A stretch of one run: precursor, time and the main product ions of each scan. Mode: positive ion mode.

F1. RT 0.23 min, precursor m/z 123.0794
94.065:100 95.069:5 96.045:3 97.077:4

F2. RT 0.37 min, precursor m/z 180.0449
56.965:100 57.935:5 70.942:5 84.960:5 96.972:10 97.992:36 98.976:57 111.968:15 112.967:5 113.964:6 116.002:5 116.972:27 116.985:11 139.963:5 139.988:13 140.001:7 140.961:5 178.159:4

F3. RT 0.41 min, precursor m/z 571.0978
293.012:18 301.072:100 302.075:14

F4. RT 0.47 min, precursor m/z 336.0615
89.904:4 108.044:18 124.087:7 237.960:4 294.015:6 314.057:9 317.025:10 327.178:5 334.066:100 336.060:53

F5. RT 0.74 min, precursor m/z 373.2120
60.081:100 212.107:5 268.096:87 269.099:14 286.106:6 314.138:19 315.142:4

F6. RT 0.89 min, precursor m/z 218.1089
56.965:6 162.091:100 163.095:10 172.112:12 188.106:8 189.114:14 190.086:11 190.122:30 191.126:3 200.107:7 202.078:12 203.085:39 204.089:6 216.104:4

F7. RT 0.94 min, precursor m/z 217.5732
56.965:7 162.091:100 163.095:9 172.112:13 188.107:9 189.114:15 190.086:15 190.122:30 191.125:5 200.107:5 202.077:17 203.085:60 204.089:9 215.086:5

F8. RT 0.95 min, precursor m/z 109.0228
72.937:4 77.999:55 82.066:3 86.007:5 87.004:100 88.005:19 96.010:4 97.010:4

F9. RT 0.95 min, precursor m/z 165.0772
84.960:100 102.971:5 120.081:3 124.087:15 125.986:7 142.967:7 165.077:25

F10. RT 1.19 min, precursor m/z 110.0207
56.965:4 67.055:5 77.999:21 78.999:17 82.066:6 87.004:49 88.005:100 89.002:21 96.010:3 97.010:19 98.008:3 108.081:3

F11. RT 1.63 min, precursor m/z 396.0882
56.966:4 62.982:23 64.978:21 70.066:4 104.008:18 104.993:48 132.987:14 144.039:8 153.034:3 172.034:5 188.121:3 216.024:36 216.064:4 292.302:3 315.162:4 336.065:100 337.069:8 396.086:52

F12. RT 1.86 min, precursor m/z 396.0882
62.982:29 64.978:15 90.977:4 104.009:17 104.993:40 132.987:16 144.039:6 172.035:11 189.005:4 198.050:5 216.024:35 286.089:6 290.062:4 331.170:3 336.065:100 337.069:13 372.299:4 396.087:48

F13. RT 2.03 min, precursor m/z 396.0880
62.982:19 64.978:10 72.081:4 104.009:15 104.993:41 132.987:12 144.039:11 172.034:5 216.024:40 286.088:4 314.085:3 316.101:4 331.176:3 336.066:100 336.107:4 337.070:16 396.086:45

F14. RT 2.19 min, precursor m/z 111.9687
56.965:4 70.942:11 71.941:7 72.938:51 77.999:40 78.999:13 79.997:6 87.004:81 88.005:100 89.002:45 90.001:6 90.948:7 96.010:4 97.010:19 98.008:11

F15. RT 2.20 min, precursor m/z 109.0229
72.937:4 77.999:54 78.999:3 86.007:6 87.004:100 88.005:24 96.010:4 97.010:4

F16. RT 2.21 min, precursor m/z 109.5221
72.938:4 77.999:48 78.999:9 86.007:5 87.004:100 88.005:57 96.010:5 97.010:13

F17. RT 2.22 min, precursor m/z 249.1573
56.965:15 70.958:4 72.938:9 84.960:80 88.953:4 102.970:4 113.964:8 124.087:7 146.905:7 174.900:34 192.911:23 205.075:4 206.928:4 209.951:9 220.905:9 225.883:4 230.889:7 249.157:100

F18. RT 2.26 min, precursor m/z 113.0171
70.942:6 72.938:100 88.005:26 89.002:19 90.001:4 90.948:16 97.010:5 98.008:3

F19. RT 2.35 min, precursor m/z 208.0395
56.965:5 57.071:3 72.938:5 84.960:100 102.970:4 113.964:7 115.964:19 116.972:3 117.960:7 125.986:25 143.997:7 144.958:3

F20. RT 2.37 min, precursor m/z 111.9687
70.942:4 72.938:27 77.999:44 78.999:6 87.004:100 88.005:39 89.002:18 90.948:7 96.010:5 97.010:10 98.008:4

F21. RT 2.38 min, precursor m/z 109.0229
72.938:4 77.002:3 77.999:52 86.007:6 87.004:100 88.004:8 96.010:4

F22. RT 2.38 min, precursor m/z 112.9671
70.942:9 72.938:100 78.999:6 79.997:4 88.005:40 89.002:30 90.948:16 97.010:10 98.007:8

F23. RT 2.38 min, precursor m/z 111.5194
72.938:6 77.999:51 78.999:5 87.004:100 88.004:27 89.002:9 96.009:4 97.010:6

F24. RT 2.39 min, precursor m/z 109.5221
72.938:5 77.002:3 77.999:55 78.999:4 86.007:6 87.004:100 88.005:21 90.948:3 96.010:4 97.010:4

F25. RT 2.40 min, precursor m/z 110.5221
72.937:5 77.999:50 78.999:6 86.007:5 87.004:100 88.005:26 89.002:10 96.009:4 97.010:4

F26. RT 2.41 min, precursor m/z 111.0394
72.937:5 77.999:49 78.999:4 87.004:100 88.005:24 89.002:9 90.948:3 96.009:5 97.010:5

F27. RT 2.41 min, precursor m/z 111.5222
72.938:5 77.999:50 78.999:5 87.004:100 88.005:28 89.002:11 96.010:5 97.010:4 98.007:4

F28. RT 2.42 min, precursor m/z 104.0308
56.965:100 60.958:6 61.008:4 70.013:33 79.018:41 88.024:8

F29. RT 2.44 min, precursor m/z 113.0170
70.942:8 72.938:100 78.999:5 79.997:6 88.005:32 89.002:39 90.001:4 90.948:12 97.010:8 98.007:7

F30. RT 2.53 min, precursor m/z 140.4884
54.947:5 55.935:4 56.943:81 56.965:100 57.935:19 59.931:12 72.938:39 74.953:4 90.948:6 97.969:15 97.991:5 98.961:15 111.968:5 113.964:81 116.972:87 118.943:4 118.967:32 131.975:4

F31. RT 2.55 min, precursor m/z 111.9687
72.938:27 77.999:46 78.999:5 87.004:100 88.005:42 89.002:14 90.948:6 97.010:8

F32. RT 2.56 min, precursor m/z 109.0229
72.938:4 77.002:4 77.999:59 86.007:5 87.004:100 88.004:5 90.948:3 96.010:5

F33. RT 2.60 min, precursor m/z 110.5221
72.938:5 77.999:55 86.007:6 87.004:100 88.005:15 89.002:6 90.948:3 96.010:4

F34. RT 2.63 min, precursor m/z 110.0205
72.938:4 77.999:51 86.007:5 87.004:100 88.005:14 96.010:5

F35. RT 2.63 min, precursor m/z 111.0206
72.938:5 77.999:54 87.004:100 88.005:12 89.002:6 90.948:3 96.010:4

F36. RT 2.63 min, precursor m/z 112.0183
72.938:24 77.999:61 78.999:6 87.004:100 88.005:29 89.002:11 90.948:6 96.010:5 97.010:7

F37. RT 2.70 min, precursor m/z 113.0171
70.942:5 72.938:100 78.999:13 79.018:3 79.997:5 88.005:56 89.002:59 90.001:16 90.948:14 97.010:12 98.007:11

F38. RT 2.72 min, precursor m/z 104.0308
56.965:100 60.958:9 61.008:5 70.013:36 70.091:8 79.018:30 81.015:5 88.023:5

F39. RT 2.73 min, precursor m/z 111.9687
72.938:13 77.999:53 78.999:4 87.004:100 88.005:23 89.002:10 90.948:6 96.010:6 97.009:6

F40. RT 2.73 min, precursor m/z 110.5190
72.938:4 77.999:52 86.007:5 87.004:100 88.005:13 89.002:6 96.009:5

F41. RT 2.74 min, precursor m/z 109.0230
72.938:5 77.001:3 77.999:54 86.007:6 87.004:100 88.004:4 96.010:5

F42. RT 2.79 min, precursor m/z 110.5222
72.938:4 77.002:4 77.999:55 86.007:5 87.004:100 88.004:13 89.002:7 96.009:5

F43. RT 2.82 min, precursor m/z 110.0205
72.938:4 77.999:55 86.007:5 87.004:100 88.005:12 89.002:4 96.010:5 110.020:4

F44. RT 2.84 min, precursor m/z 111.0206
72.937:4 77.999:55 87.004:100 88.005:15 89.002:7 96.010:4

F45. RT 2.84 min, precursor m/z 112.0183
72.938:17 77.999:57 78.999:3 87.004:100 88.005:35 89.002:12 90.948:7 97.010:6 99.014:6 110.020:5

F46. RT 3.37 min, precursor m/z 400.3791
55.053:7 55.056:7 57.069:19 69.069:9 71.084:13 81.068:12 83.084:7 85.100:7 86.095:7 95.084:14 109.099:8 111.042:7 184.073:22 264.268:9 283.262:16 311.293:100 312.297:21 400.380:54

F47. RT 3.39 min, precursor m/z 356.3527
55.055:16 57.071:33 67.055:19 69.070:18 71.086:17 72.081:100 81.070:23 83.086:13 90.092:25 93.070:8 95.086:27 97.101:11 107.086:7 109.101:17 184.073:17 264.268:10 311.294:24 356.350:53

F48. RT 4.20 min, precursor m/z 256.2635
55.055:8 57.070:18 58.066:4 67.055:4 69.070:10 71.086:8 72.081:9 81.070:9 83.086:7 85.101:3 88.076:14 93.070:3 95.086:8 102.091:6 109.101:6 121.101:3 239.155:7 256.262:100

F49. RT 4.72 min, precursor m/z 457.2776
55.055:2 57.071:3 69.070:3 70.037:6 70.041:3 71.086:2 79.054:2 81.070:3 95.086:3 102.059:2 313.274:2 389.902:2 455.337:2 455.442:4 457.277:100

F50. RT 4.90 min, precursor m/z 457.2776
57.070:2 69.070:2 81.070:3 109.102:2 138.883:2 176.106:3 252.877:2 287.047:1 455.442:2 457.277:100

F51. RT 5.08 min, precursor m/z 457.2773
57.071:2 69.071:2 74.097:1 81.071:2 95.086:3 105.070:2 176.106:2 184.980:2 324.007:2 415.864:1 435.773:1 440.383:2 455.429:2 457.276:100

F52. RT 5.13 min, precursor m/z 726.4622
57.070:3 60.081:14 67.055:4 81.070:3 95.086:5 104.107:3 685.433:100 686.437:43 687.439:7 726.462:4

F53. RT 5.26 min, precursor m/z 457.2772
116.053:2 181.232:2 184.980:2 296.234:1 387.198:2 455.330:2 455.441:3 457.276:100

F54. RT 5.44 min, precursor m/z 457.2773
81.071:1 88.022:1 91.055:2 109.101:2 121.089:3 225.747:1 311.782:2 389.749:2 457.277:100

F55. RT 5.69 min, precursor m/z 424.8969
72.081:4 90.977:100 220.934:49 288.921:66

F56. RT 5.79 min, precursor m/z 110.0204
77.999:18 78.999:19 87.004:28 88.005:100 89.002:22 97.010:16 98.007:4

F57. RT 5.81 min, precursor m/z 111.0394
77.999:16 78.999:18 79.997:6 87.004:28 88.005:100 89.002:41 97.010:22 98.007:7

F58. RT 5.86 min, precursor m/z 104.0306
56.965:100 60.958:6 61.008:3 70.013:33 79.018:32

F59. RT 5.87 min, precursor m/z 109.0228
72.938:4 77.002:4 77.999:63 86.007:5 87.004:100 88.005:12 96.010:3

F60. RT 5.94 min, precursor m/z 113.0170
72.938:37 78.999:11 79.997:16 88.005:56 89.002:100 90.001:15 90.948:5 91.001:7 97.010:12 98.007:15 99.006:4 111.021:3

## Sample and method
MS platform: Q Exactive Plus
Sample: run type: standard; method: C8 reverse phase, positive mode ddMS2, Q Exactive Plus
Study: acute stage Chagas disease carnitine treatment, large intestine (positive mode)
